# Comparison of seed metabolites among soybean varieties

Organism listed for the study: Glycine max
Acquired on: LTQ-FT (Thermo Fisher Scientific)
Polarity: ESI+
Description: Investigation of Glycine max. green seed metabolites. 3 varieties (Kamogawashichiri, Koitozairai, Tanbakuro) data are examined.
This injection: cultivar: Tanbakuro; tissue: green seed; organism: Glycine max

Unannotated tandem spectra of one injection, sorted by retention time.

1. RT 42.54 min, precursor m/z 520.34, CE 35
pico 184.11 intens. 4018; pico 502.38 intens. 9999; pico 503.42 intens. 2656

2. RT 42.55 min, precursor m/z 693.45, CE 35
pico 317.20 intens. 359; pico 335.19 intens. 203; pico 521.53 intens. 211; pico 577.56 intens. 232; pico 595.53 intens. 9999; pico 596.53 intens. 2379; pico 675.52 intens. 417

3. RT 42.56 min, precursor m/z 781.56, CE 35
pico 333.49 intens. 784; pico 502.48 intens. 1385; pico 548.63 intens. 1799; pico 553.52 intens. 3034; pico 561.66 intens. 712; pico 589.38 intens. 887; pico 597.55 intens. 9999; pico 601.92 intens. 594; pico 641.27 intens. 641; pico 684.72 intens. 622; pico 699.56 intens. 1050; pico 744.22 intens. 716; pico 761.74 intens. 592; pico 763.10 intens. 622

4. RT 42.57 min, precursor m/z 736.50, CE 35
pico 595.47 intens. 9999; pico 596.46 intens. 3401

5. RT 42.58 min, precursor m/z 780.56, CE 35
pico 409.54 intens. 4519; pico 425.42 intens. 3161; pico 443.46 intens. 4382; pico 500.40 intens. 4184; pico 501.79 intens. 7411; pico 502.44 intens. 9999; pico 520.55 intens. 3774; pico 554.56 intens. 2575; pico 597.50 intens. 3254; pico 663.27 intens. 4702; pico 667.56 intens. 4990; pico 743.55 intens. 5288; pico 760.67 intens. 7133; pico 761.49 intens. 3635

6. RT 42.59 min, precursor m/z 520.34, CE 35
pico 184.11 intens. 5117; pico 185.20 intens. 312; pico 502.38 intens. 9999; pico 503.38 intens. 3049

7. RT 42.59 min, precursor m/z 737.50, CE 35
pico 595.49 intens. 9999; pico 596.46 intens. 4179; pico 597.44 intens. 2347

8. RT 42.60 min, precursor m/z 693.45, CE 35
pico 315.34 intens. 260; pico 317.50 intens. 356; pico 521.54 intens. 259; pico 539.57 intens. 285; pico 577.61 intens. 271; pico 595.50 intens. 9999; pico 596.53 intens. 2907; pico 613.55 intens. 392; pico 675.50 intens. 407

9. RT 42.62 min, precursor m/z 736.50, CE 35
pico 595.45 intens. 9999; pico 596.47 intens. 3427

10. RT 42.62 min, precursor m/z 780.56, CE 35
pico 447.14 intens. 4035; pico 500.47 intens. 9174; pico 501.42 intens. 5458; pico 502.51 intens. 8412; pico 587.64 intens. 3967; pico 597.60 intens. 5566; pico 666.57 intens. 5375; pico 667.47 intens. 4606; pico 700.34 intens. 4387; pico 731.66 intens. 4809; pico 744.33 intens. 6767; pico 760.42 intens. 9813; pico 761.77 intens. 8129; pico 763.18 intens. 9999

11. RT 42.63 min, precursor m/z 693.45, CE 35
pico 317.34 intens. 372; pico 521.63 intens. 243; pico 595.49 intens. 9999; pico 596.47 intens. 2167; pico 674.78 intens. 203

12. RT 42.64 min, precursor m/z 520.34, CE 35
pico 184.17 intens. 5493; pico 502.42 intens. 9999; pico 503.41 intens. 2201

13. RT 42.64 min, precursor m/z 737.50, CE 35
pico 595.49 intens. 9999; pico 596.44 intens. 4360; pico 597.47 intens. 2180

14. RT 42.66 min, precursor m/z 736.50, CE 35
pico 595.43 intens. 9999; pico 596.46 intens. 3156

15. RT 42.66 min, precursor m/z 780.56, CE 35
pico 349.32 intens. 3327; pico 486.20 intens. 2478; pico 521.46 intens. 3252; pico 553.48 intens. 9999; pico 597.60 intens. 5400; pico 663.16 intens. 3125; pico 666.47 intens. 5146; pico 669.62 intens. 6533; pico 681.66 intens. 9691; pico 715.66 intens. 2871; pico 742.92 intens. 3259; pico 744.47 intens. 2868; pico 760.22 intens. 2397; pico 761.58 intens. 4575

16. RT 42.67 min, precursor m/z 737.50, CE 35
pico 595.45 intens. 9999; pico 596.46 intens. 4172; pico 597.53 intens. 2142

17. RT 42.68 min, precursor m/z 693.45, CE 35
pico 317.29 intens. 244; pico 521.46 intens. 203; pico 576.82 intens. 216; pico 595.53 intens. 9999; pico 596.63 intens. 2142; pico 613.47 intens. 265; pico 675.56 intens. 394

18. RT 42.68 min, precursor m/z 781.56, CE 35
pico 340.22 intens. 942; pico 500.31 intens. 1025; pico 502.57 intens. 1312; pico 503.49 intens. 867; pico 520.42 intens. 1337; pico 553.78 intens. 1913; pico 564.48 intens. 1191; pico 595.39 intens. 1847; pico 597.56 intens. 9999; pico 611.47 intens. 890; pico 623.51 intens. 1520; pico 671.63 intens. 1061; pico 698.35 intens. 1258; pico 763.46 intens. 936

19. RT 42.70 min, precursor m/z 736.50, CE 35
pico 595.46 intens. 9999; pico 596.55 intens. 3737

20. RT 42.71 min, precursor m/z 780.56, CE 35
pico 221.29 intens. 4379; pico 262.09 intens. 4213; pico 489.78 intens. 2451; pico 500.47 intens. 7787; pico 501.38 intens. 2551; pico 502.38 intens. 7465; pico 520.56 intens. 4714; pico 553.51 intens. 4821; pico 601.40 intens. 4116; pico 631.30 intens. 2488; pico 632.49 intens. 5063; pico 639.45 intens. 4140; pico 760.24 intens. 9999; pico 761.27 intens. 3711

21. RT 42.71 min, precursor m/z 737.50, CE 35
pico 595.50 intens. 9999; pico 596.48 intens. 4419; pico 597.54 intens. 2049

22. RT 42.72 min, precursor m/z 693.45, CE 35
pico 317.35 intens. 215; pico 521.51 intens. 229; pico 577.49 intens. 369; pico 595.54 intens. 9999; pico 596.55 intens. 2213; pico 613.54 intens. 271; pico 675.40 intens. 274

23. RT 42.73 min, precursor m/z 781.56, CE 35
pico 502.58 intens. 4079; pico 518.50 intens. 3903; pico 520.25 intens. 7206; pico 521.37 intens. 4865; pico 553.64 intens. 9745; pico 597.37 intens. 9999; pico 598.33 intens. 5000; pico 620.69 intens. 3606; pico 623.52 intens. 3342; pico 638.38 intens. 3564; pico 667.69 intens. 6391; pico 712.08 intens. 2479; pico 762.45 intens. 3652; pico 763.35 intens. 7597

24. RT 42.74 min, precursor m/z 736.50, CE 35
pico 595.45 intens. 9999; pico 596.48 intens. 3298

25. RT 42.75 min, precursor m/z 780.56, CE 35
pico 311.19 intens. 3764; pico 349.00 intens. 2724; pico 426.49 intens. 3410; pico 492.65 intens. 3974; pico 500.48 intens. 5815; pico 502.62 intens. 4074; pico 518.37 intens. 2998; pico 520.30 intens. 2824; pico 540.23 intens. 3059; pico 650.03 intens. 2995; pico 666.61 intens. 3691; pico 668.65 intens. 7631; pico 760.51 intens. 2766; pico 761.37 intens. 9999

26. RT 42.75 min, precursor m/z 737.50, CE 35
pico 595.45 intens. 9999; pico 596.46 intens. 4038; pico 597.55 intens. 1501

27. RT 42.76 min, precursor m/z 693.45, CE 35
pico 261.21 intens. 392; pico 315.23 intens. 221; pico 317.37 intens. 306; pico 521.51 intens. 268; pico 539.53 intens. 207; pico 595.50 intens. 9999; pico 596.55 intens. 2578; pico 675.30 intens. 589

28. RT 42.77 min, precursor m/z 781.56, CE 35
pico 494.88 intens. 1339; pico 500.57 intens. 1484; pico 518.48 intens. 1518; pico 520.41 intens. 1122; pico 521.44 intens. 1233; pico 553.81 intens. 850; pico 595.39 intens. 939; pico 597.66 intens. 9999; pico 641.57 intens. 843; pico 685.84 intens. 965; pico 701.39 intens. 773; pico 722.40 intens. 1138; pico 744.26 intens. 852; pico 763.31 intens. 1330

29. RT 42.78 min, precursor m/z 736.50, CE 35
pico 595.43 intens. 9999; pico 596.55 intens. 3523

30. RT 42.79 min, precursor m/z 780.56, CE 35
pico 235.30 intens. 2680; pico 467.13 intens. 2575; pico 500.38 intens. 9999; pico 502.21 intens. 3798; pico 553.55 intens. 5527; pico 597.61 intens. 3874; pico 619.19 intens. 2451; pico 665.59 intens. 2776; pico 666.81 intens. 5346; pico 719.48 intens. 3315; pico 725.36 intens. 2281; pico 743.29 intens. 4255; pico 760.63 intens. 3220; pico 762.37 intens. 3603

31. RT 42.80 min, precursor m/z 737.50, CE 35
pico 595.51 intens. 9999; pico 596.49 intens. 3845; pico 597.46 intens. 1387

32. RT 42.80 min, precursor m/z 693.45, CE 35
pico 317.37 intens. 330; pico 335.40 intens. 211; pico 521.36 intens. 293; pico 577.55 intens. 366; pico 595.54 intens. 9999; pico 596.51 intens. 2291; pico 613.49 intens. 361; pico 675.43 intens. 337

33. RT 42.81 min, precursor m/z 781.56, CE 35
pico 353.41 intens. 1947; pico 500.61 intens. 3750; pico 502.45 intens. 1883; pico 507.33 intens. 2578; pico 553.36 intens. 4416; pico 573.61 intens. 2217; pico 597.55 intens. 9955; pico 612.72 intens. 2422; pico 624.88 intens. 1946; pico 638.25 intens. 2450; pico 687.48 intens. 2489; pico 693.56 intens. 1944; pico 755.26 intens. 2003; pico 763.11 intens. 9999

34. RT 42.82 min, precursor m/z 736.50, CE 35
pico 595.44 intens. 9999; pico 596.47 intens. 3130

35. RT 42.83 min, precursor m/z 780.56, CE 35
pico 259.39 intens. 3845; pico 519.56 intens. 5976; pico 520.54 intens. 9120; pico 553.81 intens. 5366; pico 571.83 intens. 5483; pico 597.34 intens. 9999; pico 607.09 intens. 4755; pico 660.55 intens. 4751; pico 667.55 intens. 9037; pico 679.23 intens. 5112; pico 701.47 intens. 4484; pico 760.43 intens. 5781; pico 761.40 intens. 9364; pico 762.47 intens. 9296

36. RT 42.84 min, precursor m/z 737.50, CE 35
pico 595.47 intens. 9999; pico 596.47 intens. 4265; pico 597.57 intens. 1359

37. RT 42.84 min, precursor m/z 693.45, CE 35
pico 317.33 intens. 432; pico 521.58 intens. 220; pico 595.49 intens. 9999; pico 596.60 intens. 2079; pico 675.51 intens. 223

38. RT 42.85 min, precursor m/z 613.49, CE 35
pico 187.23 intens. 720; pico 335.32 intens. 870; pico 337.48 intens. 1089; pico 399.47 intens. 774; pico 447.50 intens. 695; pico 451.33 intens. 716; pico 503.43 intens. 2480; pico 521.46 intens. 3906; pico 522.50 intens. 1377; pico 529.43 intens. 1048; pico 539.40 intens. 2522; pico 543.57 intens. 896; pico 595.47 intens. 9999; pico 596.52 intens. 3713

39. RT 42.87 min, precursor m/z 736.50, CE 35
pico 595.42 intens. 9999; pico 596.50 intens. 3652

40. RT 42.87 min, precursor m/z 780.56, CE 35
pico 500.60 intens. 2961; pico 501.74 intens. 4289; pico 502.34 intens. 5766; pico 520.41 intens. 7846; pico 553.69 intens. 4538; pico 564.13 intens. 4721; pico 597.56 intens. 9999; pico 604.19 intens. 3598; pico 643.15 intens. 3171; pico 649.50 intens. 3881; pico 650.69 intens. 3213; pico 701.67 intens. 4028; pico 760.29 intens. 3708; pico 763.04 intens. 3942

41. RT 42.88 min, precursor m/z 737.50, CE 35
pico 595.46 intens. 9999; pico 596.49 intens. 4187; pico 597.47 intens. 1172

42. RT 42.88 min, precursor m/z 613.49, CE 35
pico 261.28 intens. 995; pico 335.44 intens. 1037; pico 337.40 intens. 1629; pico 398.35 intens. 926; pico 399.45 intens. 1056; pico 450.37 intens. 968; pico 503.47 intens. 1742; pico 521.50 intens. 5161; pico 522.62 intens. 1301; pico 539.51 intens. 2286; pico 543.42 intens. 987; pico 557.54 intens. 929; pico 595.48 intens. 9999; pico 596.59 intens. 2607

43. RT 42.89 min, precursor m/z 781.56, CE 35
pico 453.11 intens. 1764; pico 470.25 intens. 2005; pico 502.50 intens. 1644; pico 503.51 intens. 3759; pico 518.38 intens. 2688; pico 553.62 intens. 2763; pico 554.23 intens. 2025; pico 595.41 intens. 2409; pico 597.51 intens. 9999; pico 607.26 intens. 2008; pico 667.55 intens. 2839; pico 668.52 intens. 1936; pico 669.54 intens. 2871; pico 745.56 intens. 2597

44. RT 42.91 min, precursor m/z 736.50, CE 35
pico 595.47 intens. 9999; pico 596.44 intens. 2624

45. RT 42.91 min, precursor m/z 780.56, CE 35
pico 243.62 intens. 2827; pico 500.48 intens. 5092; pico 502.68 intens. 6152; pico 518.29 intens. 4970; pico 553.61 intens. 9999; pico 597.81 intens. 4682; pico 608.68 intens. 2705; pico 667.51 intens. 5864; pico 669.43 intens. 9296; pico 696.90 intens. 6030; pico 728.97 intens. 2590; pico 743.73 intens. 8363; pico 744.96 intens. 3608; pico 760.71 intens. 8344

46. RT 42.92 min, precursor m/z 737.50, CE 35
pico 595.44 intens. 9999; pico 596.47 intens. 4426; pico 597.47 intens. 1450

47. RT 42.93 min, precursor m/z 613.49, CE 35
pico 335.29 intens. 1051; pico 337.37 intens. 850; pico 399.29 intens. 793; pico 489.47 intens. 1261; pico 503.46 intens. 2494; pico 521.52 intens. 3852; pico 522.52 intens. 1191; pico 529.49 intens. 1356; pico 539.53 intens. 2380; pico 543.39 intens. 949; pico 557.47 intens. 787; pico 577.63 intens. 767; pico 595.45 intens. 9999; pico 596.53 intens. 3283

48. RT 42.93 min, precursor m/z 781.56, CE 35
pico 500.28 intens. 3186; pico 502.26 intens. 7060; pico 518.18 intens. 1452; pico 520.54 intens. 2732; pico 595.57 intens. 3183; pico 597.41 intens. 9999; pico 603.27 intens. 2553; pico 628.45 intens. 2231; pico 639.39 intens. 1466; pico 641.40 intens. 1606; pico 694.53 intens. 2202; pico 729.29 intens. 1716; pico 761.50 intens. 1971; pico 763.54 intens. 2003

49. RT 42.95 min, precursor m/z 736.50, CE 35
pico 595.52 intens. 9999; pico 596.47 intens. 3679

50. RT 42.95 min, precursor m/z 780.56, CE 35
pico 393.38 intens. 5146; pico 474.47 intens. 3969; pico 500.34 intens. 9999; pico 501.72 intens. 9657; pico 502.59 intens. 4265; pico 595.82 intens. 5043; pico 598.49 intens. 7626; pico 666.61 intens. 3764; pico 667.38 intens. 4912; pico 680.46 intens. 4311; pico 700.50 intens. 4743; pico 744.41 intens. 4111; pico 760.74 intens. 9203; pico 762.24 intens. 4055

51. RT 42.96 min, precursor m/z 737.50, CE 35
pico 595.52 intens. 9999; pico 596.48 intens. 4187; pico 597.51 intens. 1127

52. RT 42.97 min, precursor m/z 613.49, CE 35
pico 333.38 intens. 1010; pico 335.40 intens. 1435; pico 337.21 intens. 1566; pico 399.36 intens. 732; pico 503.40 intens. 2378; pico 521.40 intens. 4389; pico 522.55 intens. 1562; pico 529.52 intens. 1209; pico 539.46 intens. 2159; pico 540.51 intens. 986; pico 543.52 intens. 1072; pico 557.53 intens. 1059; pico 595.53 intens. 9999; pico 596.47 intens. 3679

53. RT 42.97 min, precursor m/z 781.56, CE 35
pico 427.27 intens. 1579; pico 500.57 intens. 1422; pico 502.50 intens. 1538; pico 519.39 intens. 1461; pico 521.30 intens. 1554; pico 548.92 intens. 1892; pico 553.38 intens. 4797; pico 587.48 intens. 1405; pico 595.46 intens. 2396; pico 597.54 intens. 9999; pico 724.64 intens. 1599; pico 761.06 intens. 2286; pico 762.33 intens. 1776; pico 763.19 intens. 1727

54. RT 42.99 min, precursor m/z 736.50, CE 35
pico 595.45 intens. 9999; pico 596.46 intens. 3142

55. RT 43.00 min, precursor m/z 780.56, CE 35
pico 425.86 intens. 2754; pico 500.64 intens. 8012; pico 502.37 intens. 6425; pico 504.99 intens. 3064; pico 520.43 intens. 2866; pico 597.55 intens. 9999; pico 667.37 intens. 4992; pico 692.33 intens. 2529; pico 697.45 intens. 3366; pico 700.23 intens. 3364; pico 725.74 intens. 2712; pico 760.60 intens. 2563; pico 761.56 intens. 2524; pico 762.29 intens. 5580

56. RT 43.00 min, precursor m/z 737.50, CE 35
pico 595.50 intens. 9999; pico 596.46 intens. 3755; pico 597.44 intens. 1043

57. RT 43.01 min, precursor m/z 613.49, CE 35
pico 259.37 intens. 838; pico 335.40 intens. 1545; pico 337.43 intens. 1092; pico 341.38 intens. 887; pico 450.38 intens. 884; pico 489.51 intens. 1257; pico 503.41 intens. 2356; pico 504.44 intens. 837; pico 521.46 intens. 5512; pico 522.54 intens. 1982; pico 539.53 intens. 2800; pico 557.49 intens. 984; pico 595.55 intens. 9999; pico 596.56 intens. 3288

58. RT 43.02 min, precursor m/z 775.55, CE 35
pico 281.33 intens. 2452; pico 335.46 intens. 1960; pico 573.56 intens. 3039; pico 612.87 intens. 2876; pico 613.66 intens. 9999; pico 623.18 intens. 1933; pico 637.52 intens. 1971; pico 661.74 intens. 1914; pico 679.49 intens. 2174; pico 721.57 intens. 4824; pico 725.17 intens. 2148; pico 739.44 intens. 3884; pico 756.80 intens. 6308; pico 757.46 intens. 9545

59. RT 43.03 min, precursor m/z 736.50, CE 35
pico 595.43 intens. 9999; pico 596.48 intens. 3689

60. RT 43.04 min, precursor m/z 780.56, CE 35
pico 309.82 intens. 3916; pico 424.44 intens. 4033; pico 477.40 intens. 5786; pico 500.50 intens. 7489; pico 518.49 intens. 6913; pico 520.43 intens. 7992; pico 531.42 intens. 3637; pico 555.43 intens. 8427; pico 595.58 intens. 6176; pico 616.62 intens. 5424; pico 644.80 intens. 3938; pico 666.78 intens. 6811; pico 700.37 intens. 4023; pico 761.16 intens. 9999

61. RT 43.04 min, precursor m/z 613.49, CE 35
pico 241.32 intens. 823; pico 335.43 intens. 757; pico 451.53 intens. 760; pico 489.39 intens. 1349; pico 503.36 intens. 2355; pico 517.34 intens. 808; pico 521.41 intens. 4585; pico 522.55 intens. 1293; pico 529.53 intens. 823; pico 539.56 intens. 2355; pico 557.45 intens. 757; pico 577.58 intens. 782; pico 595.54 intens. 9999; pico 596.55 intens. 2654

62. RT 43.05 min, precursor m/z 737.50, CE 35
pico 595.45 intens. 9999; pico 596.47 intens. 3689; pico 597.50 intens. 1048

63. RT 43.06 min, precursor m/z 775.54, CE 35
pico 335.44 intens. 1900; pico 479.41 intens. 2112; pico 531.51 intens. 1647; pico 612.56 intens. 1996; pico 613.58 intens. 9398; pico 614.46 intens. 1941; pico 630.68 intens. 2956; pico 631.52 intens. 1514; pico 655.45 intens. 1590; pico 721.50 intens. 2754; pico 739.46 intens. 5029; pico 742.93 intens. 1473; pico 757.02 intens. 5180; pico 757.65 intens. 9999

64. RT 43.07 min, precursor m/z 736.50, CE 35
pico 595.43 intens. 9999; pico 596.52 intens. 3203

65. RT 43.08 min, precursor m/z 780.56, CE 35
pico 308.06 intens. 5219; pico 500.31 intens. 8027; pico 502.50 intens. 7812; pico 503.40 intens. 7289; pico 518.49 intens. 7094; pico 520.47 intens. 7880; pico 537.98 intens. 5200; pico 548.34 intens. 6044; pico 553.35 intens. 9999; pico 595.39 intens. 6650; pico 597.48 intens. 8368; pico 666.70 intens. 4152; pico 747.14 intens. 6015; pico 760.77 intens. 7314

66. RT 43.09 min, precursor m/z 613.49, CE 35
pico 335.40 intens. 877; pico 337.38 intens. 1625; pico 399.44 intens. 1042; pico 503.50 intens. 2016; pico 521.52 intens. 4956; pico 522.67 intens. 1667; pico 531.54 intens. 841; pico 539.45 intens. 2788; pico 540.56 intens. 1133; pico 543.46 intens. 1162; pico 557.45 intens. 1055; pico 577.48 intens. 953; pico 595.49 intens. 9999; pico 596.59 intens. 3181

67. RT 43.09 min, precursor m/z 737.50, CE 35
pico 595.45 intens. 9999; pico 596.53 intens. 4592; pico 597.56 intens. 1163

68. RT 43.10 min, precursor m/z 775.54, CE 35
pico 405.34 intens. 1965; pico 479.38 intens. 1701; pico 613.63 intens. 5908; pico 614.65 intens. 1935; pico 630.90 intens. 1979; pico 649.86 intens. 1246; pico 679.46 intens. 1040; pico 697.52 intens. 2273; pico 721.68 intens. 3798; pico 738.79 intens. 1505; pico 739.45 intens. 4887; pico 755.38 intens. 1651; pico 756.60 intens. 1170; pico 757.45 intens. 9999

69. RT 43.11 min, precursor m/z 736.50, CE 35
pico 595.46 intens. 9999; pico 596.58 intens. 4108

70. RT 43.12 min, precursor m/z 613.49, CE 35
pico 333.42 intens. 713; pico 335.32 intens. 1285; pico 337.46 intens. 1227; pico 475.44 intens. 713; pico 489.37 intens. 1054; pico 503.56 intens. 1846; pico 521.48 intens. 3916; pico 522.52 intens. 1474; pico 539.51 intens. 1894; pico 540.57 intens. 745; pico 543.41 intens. 873; pico 577.50 intens. 797; pico 595.45 intens. 9999; pico 596.45 intens. 2345

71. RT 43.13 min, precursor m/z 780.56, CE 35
pico 450.35 intens. 3486; pico 500.43 intens. 6664; pico 501.47 intens. 5859; pico 502.44 intens. 9999; pico 520.18 intens. 5595; pico 597.80 intens. 5873; pico 616.22 intens. 5356; pico 621.21 intens. 3935; pico 623.60 intens. 3225; pico 639.84 intens. 5180; pico 645.63 intens. 4846; pico 760.08 intens. 3801; pico 761.42 intens. 9613; pico 762.47 intens. 5991

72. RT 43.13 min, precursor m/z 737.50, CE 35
pico 595.50 intens. 9999; pico 596.45 intens. 3632; pico 597.52 intens. 1125

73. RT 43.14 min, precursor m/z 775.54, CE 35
pico 335.22 intens. 1483; pico 405.29 intens. 1412; pico 479.49 intens. 1481; pico 573.55 intens. 1991; pico 613.50 intens. 7118; pico 646.51 intens. 1435; pico 655.46 intens. 1062; pico 697.25 intens. 1214; pico 703.62 intens. 1296; pico 721.41 intens. 1086; pico 739.53 intens. 3532; pico 756.44 intens. 1560; pico 757.39 intens. 9999; pico 758.28 intens. 997

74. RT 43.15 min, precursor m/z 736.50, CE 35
pico 595.47 intens. 9999; pico 596.53 intens. 2929

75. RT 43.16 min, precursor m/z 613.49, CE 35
pico 335.35 intens. 1431; pico 337.40 intens. 1019; pico 449.09 intens. 828; pico 475.48 intens. 1017; pico 489.49 intens. 1179; pico 503.45 intens. 2732; pico 521.51 intens. 4834; pico 522.63 intens. 1363; pico 539.54 intens. 2756; pico 540.63 intens. 949; pico 557.55 intens. 1357; pico 577.49 intens. 860; pico 595.50 intens. 9999; pico 596.48 intens. 3342

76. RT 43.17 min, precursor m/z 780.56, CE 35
pico 448.12 intens. 4316; pico 500.45 intens. 6982; pico 502.45 intens. 9999; pico 503.43 intens. 5278; pico 507.03 intens. 2702; pico 557.57 intens. 4104; pico 597.83 intens. 3664; pico 653.42 intens. 3647; pico 674.44 intens. 2983; pico 680.47 intens. 3371; pico 695.52 intens. 2566; pico 745.11 intens. 2590; pico 761.89 intens. 7904; pico 762.55 intens. 2688

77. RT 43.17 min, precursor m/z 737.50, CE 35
pico 595.48 intens. 9999; pico 596.47 intens. 4008; pico 597.57 intens. 1043

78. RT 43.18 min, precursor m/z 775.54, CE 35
pico 375.90 intens. 2080; pico 405.70 intens. 1175; pico 479.28 intens. 1367; pico 532.69 intens. 1175; pico 613.63 intens. 9999; pico 614.68 intens. 1034; pico 630.45 intens. 1442; pico 697.61 intens. 1387; pico 720.94 intens. 2334; pico 739.50 intens. 4477; pico 755.58 intens. 1035; pico 756.69 intens. 2435; pico 757.45 intens. 7612; pico 758.61 intens. 1267

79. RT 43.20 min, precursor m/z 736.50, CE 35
pico 595.50 intens. 9999; pico 596.58 intens. 3359

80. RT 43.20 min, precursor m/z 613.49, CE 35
pico 335.34 intens. 1284; pico 337.45 intens. 1023; pico 397.21 intens. 710; pico 489.41 intens. 1410; pico 503.48 intens. 2158; pico 521.44 intens. 3728; pico 522.57 intens. 1310; pico 539.42 intens. 2352; pico 540.43 intens. 715; pico 543.57 intens. 930; pico 557.39 intens. 714; pico 577.57 intens. 911; pico 595.51 intens. 9999; pico 596.52 intens. 3447

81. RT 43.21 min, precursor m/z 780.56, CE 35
pico 385.58 intens. 4238; pico 500.68 intens. 2680; pico 502.30 intens. 3493; pico 520.40 intens. 2376; pico 553.38 intens. 9999; pico 607.34 intens. 5429; pico 616.76 intens. 2281; pico 666.81 intens. 4421; pico 667.56 intens. 4148; pico 696.84 intens. 3801; pico 709.49 intens. 3842; pico 743.43 intens. 3059; pico 761.44 intens. 6757; pico 762.33 intens. 4440

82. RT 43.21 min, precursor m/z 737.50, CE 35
pico 595.44 intens. 9999; pico 596.50 intens. 4111; pico 597.52 intens. 1199

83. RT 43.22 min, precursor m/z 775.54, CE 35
pico 335.53 intens. 1192; pico 405.46 intens. 1244; pico 557.74 intens. 1229; pico 573.11 intens. 1373; pico 613.60 intens. 9999; pico 614.63 intens. 2773; pico 630.67 intens. 2007; pico 679.58 intens. 1297; pico 697.58 intens. 2217; pico 721.42 intens. 4572; pico 725.79 intens. 1609; pico 739.38 intens. 7016; pico 756.81 intens. 1781; pico 757.49 intens. 9208

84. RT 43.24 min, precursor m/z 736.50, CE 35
pico 595.47 intens. 9999; pico 596.50 intens. 3266

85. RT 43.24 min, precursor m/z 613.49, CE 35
pico 333.42 intens. 869; pico 335.36 intens. 1182; pico 337.32 intens. 1258; pico 489.35 intens. 1387; pico 503.51 intens. 2290; pico 517.49 intens. 806; pico 521.52 intens. 4025; pico 522.59 intens. 1277; pico 529.43 intens. 815; pico 539.52 intens. 3559; pico 543.29 intens. 1025; pico 557.39 intens. 949; pico 595.47 intens. 9999; pico 596.44 intens. 2829

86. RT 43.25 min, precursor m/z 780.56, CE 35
pico 374.38 intens. 2561; pico 500.50 intens. 9999; pico 502.50 intens. 2983; pico 520.11 intens. 6176; pico 595.52 intens. 3320; pico 598.70 intens. 3298; pico 649.54 intens. 2649; pico 666.76 intens. 3623; pico 679.70 intens. 9711; pico 680.50 intens. 2224; pico 686.48 intens. 3230; pico 729.53 intens. 2223; pico 761.00 intens. 3186; pico 762.68 intens. 2656

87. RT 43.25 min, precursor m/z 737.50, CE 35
pico 595.50 intens. 9999; pico 596.47 intens. 4082; pico 597.49 intens. 775

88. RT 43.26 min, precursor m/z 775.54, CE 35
pico 405.35 intens. 1889; pico 443.44 intens. 1167; pico 573.38 intens. 1119; pico 613.44 intens. 6645; pico 614.77 intens. 948; pico 615.70 intens. 940; pico 627.38 intens. 987; pico 630.45 intens. 958; pico 679.41 intens. 1373; pico 697.27 intens. 918; pico 703.76 intens. 886; pico 721.51 intens. 4489; pico 739.55 intens. 4419; pico 757.30 intens. 9999

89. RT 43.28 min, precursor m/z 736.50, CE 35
pico 595.49 intens. 9999; pico 596.53 intens. 3613

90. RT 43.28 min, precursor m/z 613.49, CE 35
pico 333.21 intens. 749; pico 335.40 intens. 1396; pico 337.39 intens. 1678; pico 489.30 intens. 1271; pico 503.56 intens. 1584; pico 504.44 intens. 809; pico 521.54 intens. 3652; pico 522.57 intens. 964; pico 539.45 intens. 1830; pico 540.59 intens. 853; pico 543.39 intens. 875; pico 557.45 intens. 821; pico 595.53 intens. 9999; pico 596.52 intens. 3327

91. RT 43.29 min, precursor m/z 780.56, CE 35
pico 481.40 intens. 4028; pico 502.43 intens. 3737; pico 518.50 intens. 8051; pico 520.23 intens. 2954; pico 597.12 intens. 3410; pico 606.80 intens. 2676; pico 666.57 intens. 4873; pico 700.79 intens. 3252; pico 701.55 intens. 2741; pico 707.95 intens. 4162; pico 709.23 intens. 4223; pico 760.79 intens. 6733; pico 762.21 intens. 9999; pico 762.89 intens. 2903
